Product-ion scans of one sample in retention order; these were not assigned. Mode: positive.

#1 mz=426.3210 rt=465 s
strong (>30%): 426.3213
medium (5-30%): 417.3138 162.9470 222.0196
weak (<5%): 409.3699 184.0720 262.2516 417.8169 388.3008 381.1533 118.9185 86.1024 295.2112 95.0857 136.9300 180.9569 109.1064 105.0747 69.0747 67.0648 264.2691 101.0600

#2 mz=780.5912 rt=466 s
strong (>30%): 780.5994
medium (5-30%): 361.2735 420.3234 507.3669 639.5695 745.6185 601.5169
weak (<5%): 577.5162 389.3055 551.5012 481.3502 484.2849 603.5274 481.3768 392.2939 575.5083 763.6372 489.3576 579.5233 763.6057 721.4802 535.4017

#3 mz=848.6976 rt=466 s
strong (>30%): 848.6904
medium (5-30%): 813.6602 519.4412 631.4826 491.3714 613.4831 521.4512 531.4048 831.6634
weak (<5%): 795.6468 533.4193 550.4216 575.4172 630.4786 549.4150 551.4221 830.6702 520.4425 411.3104 575.5040 577.5179 557.4210

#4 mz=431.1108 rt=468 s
strong (>30%): 237.0835 195.0367
medium (5-30%): 116.9689 431.1122
weak (<5%): 167.0702 165.0900 134.9791

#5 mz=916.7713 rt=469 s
strong (>30%): 899.6974 575.5036 881.6862 643.4563
medium (5-30%): 619.4570 625.4461 601.4450 289.1801 617.4395 863.6727 811.6420 645.4750 503.3727 307.1892 589.4831 599.4288
weak (<5%): 745.5992 627.4621 898.7099 233.1537 479.3741 529.3893

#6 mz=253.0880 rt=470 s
strong (>30%): 195.0366 116.9692 59.0647
medium (5-30%): 253.0895 134.9788
weak (<5%): 114.9526 88.9384

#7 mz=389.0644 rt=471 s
strong (>30%): 195.0374 116.9694
medium (5-30%): 371.0555 389.0651
weak (<5%): 134.9795

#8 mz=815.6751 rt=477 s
strong (>30%): 815.6816
medium (5-30%): 184.0737 521.4571 559.4351 615.4973 195.0365 587.4669
weak (<5%): 533.4185 797.6654 798.6301 561.4534 589.4836 277.2170 755.5804 518.3931 517.3887 691.5473 516.3757 544.4069 600.5042 185.0770 520.4096

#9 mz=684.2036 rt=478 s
strong (>30%): 684.2028 429.0883
medium (5-30%): 341.0177 355.0703 221.0836
weak (<5%): 281.0514 207.0318 266.9987 400.9846 341.3061 147.0664 489.0571 295.1035

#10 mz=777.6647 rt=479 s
strong (>30%): 480.3759 478.3604 504.3764 602.5221 479.3729 477.3568 760.6164 503.3717 576.5075
medium (5-30%): 601.5179 184.0734 506.3928 742.6064 575.5002 505.3898 59.0638 521.3827
weak (<5%): 759.6202 263.2368 775.1615

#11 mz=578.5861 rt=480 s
strong (>30%): 578.5824 560.5766 266.2847
medium (5-30%): 312.3262 284.2951

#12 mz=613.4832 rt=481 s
strong (>30%): 578.5209 613.4800
medium (5-30%): 340.2926 314.2774 339.2888 313.2740 596.5292

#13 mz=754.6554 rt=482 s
strong (>30%): 719.6176 481.3869 577.5181 737.6270 455.3719
medium (5-30%): 579.5250 481.3513 313.2724 339.2894 467.4082 480.3417 454.3249 578.5217 551.5024 509.4041 537.4476 455.3251
weak (<5%): 453.3555 480.3730 523.4719 454.3633 479.3345

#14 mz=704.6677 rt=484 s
strong (>30%): 704.6649
medium (5-30%): 59.0637 489.3927 628.6074 407.3147 184.0727 517.4224
weak (<5%): 381.3000 515.4102 463.3775 306.2346 510.3701 461.3597 687.5602 185.0772 319.1942 428.3644 320.2018 135.1188 686.5331

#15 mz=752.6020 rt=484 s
strong (>30%): 577.5177 453.3554 479.3702 479.3384
medium (5-30%): 563.5037 493.3893 507.4065 549.4860 735.6133 481.3850 535.4314
weak (<5%): 465.3564 451.3105 605.5405 481.3501 467.3720 265.2524

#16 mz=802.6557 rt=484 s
strong (>30%): 802.6632
medium (5-30%): 503.3721 505.3882 785.6278 184.0732 601.5181
weak (<5%): 529.3890 767.6141 575.5013 531.4028 479.3719 577.5102 627.5381 185.0764 769.5937

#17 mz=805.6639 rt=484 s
strong (>30%): 805.6620
medium (5-30%): 549.4124 605.4755 495.4382 577.4446 293.2111 59.0642 787.6412
weak (<5%): 788.6434 770.6337 506.3889 505.3825 507.3991 508.4035 184.0738 590.4871 803.1233 534.4232 604.5306 494.4258 616.5001 518.4289

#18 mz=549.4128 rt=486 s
strong (>30%): 549.4143
medium (5-30%): 293.2109
weak (<5%): 275.2002 547.6815 420.3556 476.4159 95.0856 71.0886 183.1771 109.1034 57.0742

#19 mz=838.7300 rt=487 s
strong (>30%): 779.6114 655.6190
medium (5-30%): 778.6091 654.6160
weak (<5%): 836.0297

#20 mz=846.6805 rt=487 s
strong (>30%): 846.6811 547.3984
medium (5-30%): 603.5338 829.6567
weak (<5%): 779.6107 655.6179 545.3822 549.4151 811.6449 838.6847

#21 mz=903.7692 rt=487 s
strong (>30%): 868.7089 886.7192 744.5824 574.4888
medium (5-30%): 614.4858 850.6984 885.7157 588.4684 612.4686 590.4849 573.4879 630.4789 613.4816 743.5792 589.4819 587.4635 629.4739 611.4659 277.2162 754.6060 592.5012 576.5073

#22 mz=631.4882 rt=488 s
strong (>30%): 631.4941
medium (5-30%): 293.2102 613.6100
weak (<5%): 266.2840 267.2873 414.3569 413.3530 275.2007 442.3861 412.3503 613.4791 441.3833 294.2127 629.5532 295.2260 629.4888

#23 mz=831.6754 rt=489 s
strong (>30%): 831.6736
medium (5-30%): 521.4539 631.4895 575.4282 549.4117 603.4592 577.4437 293.2104 813.6566 605.4766
weak (<5%): 59.0642 638.1565 814.6603 184.0731 829.0302 796.6506 275.2019 614.4868

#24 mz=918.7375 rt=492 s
strong (>30%): 918.7359 901.7095
medium (5-30%): 577.5173 883.6992 645.4703 619.4545 627.4589 601.4437 289.1797
weak (<5%): 575.5018 865.6866 573.4488 307.1901 549.4857 531.4032 505.3869 573.4830 547.4340 313.2733 813.6611 621.4698 339.2890

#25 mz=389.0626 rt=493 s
strong (>30%): 195.0359 116.9682
medium (5-30%): 371.0547 134.9785 389.0649

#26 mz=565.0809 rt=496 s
strong (>30%): 371.0543
medium (5-30%): 195.0357 329.0073 565.0807 310.9976
weak (<5%): 268.9505 116.9687

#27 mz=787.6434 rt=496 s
strong (>30%): 787.6411
medium (5-30%): 493.4238 587.4636 505.3862 277.2157 531.4023 533.4172 184.0730 559.4342
weak (<5%): 615.4946 589.4800 561.4500 549.4865 577.5127 769.6483 179.1425 495.4419 507.3980 275.1999 351.2567 603.5370 785.1696

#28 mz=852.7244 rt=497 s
strong (>30%): 852.7208 561.4490 523.4701 693.5638
medium (5-30%): 817.6893 589.4802
weak (<5%): 277.2157 799.6776 834.7109 533.4163 617.5121 734.6257 572.4370 793.6264 439.3403 835.6876 184.0739 521.4551 467.3703 850.0155

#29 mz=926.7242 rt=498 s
strong (>30%): 926.7201
medium (5-30%): 629.4749 599.5007 909.7139 891.7026
weak (<5%): 293.2108 627.4583 631.4908 908.7115 611.4630 575.4991 573.4853 838.6235 601.5164

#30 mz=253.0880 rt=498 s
strong (>30%): 195.0367 116.9689 59.0649
medium (5-30%): 253.0898 134.9789
weak (<5%): 114.9533 152.9895 88.9382

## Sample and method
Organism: Homo sapiens
Study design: Lipidomics of subcutaneous white adipose tissue biopsies from patients carrying different hormone-sensitive lipase (HSL) variants. The design compares wild type, heterozygous and knockout HSL carriers.
Material: white subcutaneous adipose tissue
Method: QTOF positive mode
Project: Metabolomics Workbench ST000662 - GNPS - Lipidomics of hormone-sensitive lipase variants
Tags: Metabolomics Workbench, ST000662, MS analysis
Repository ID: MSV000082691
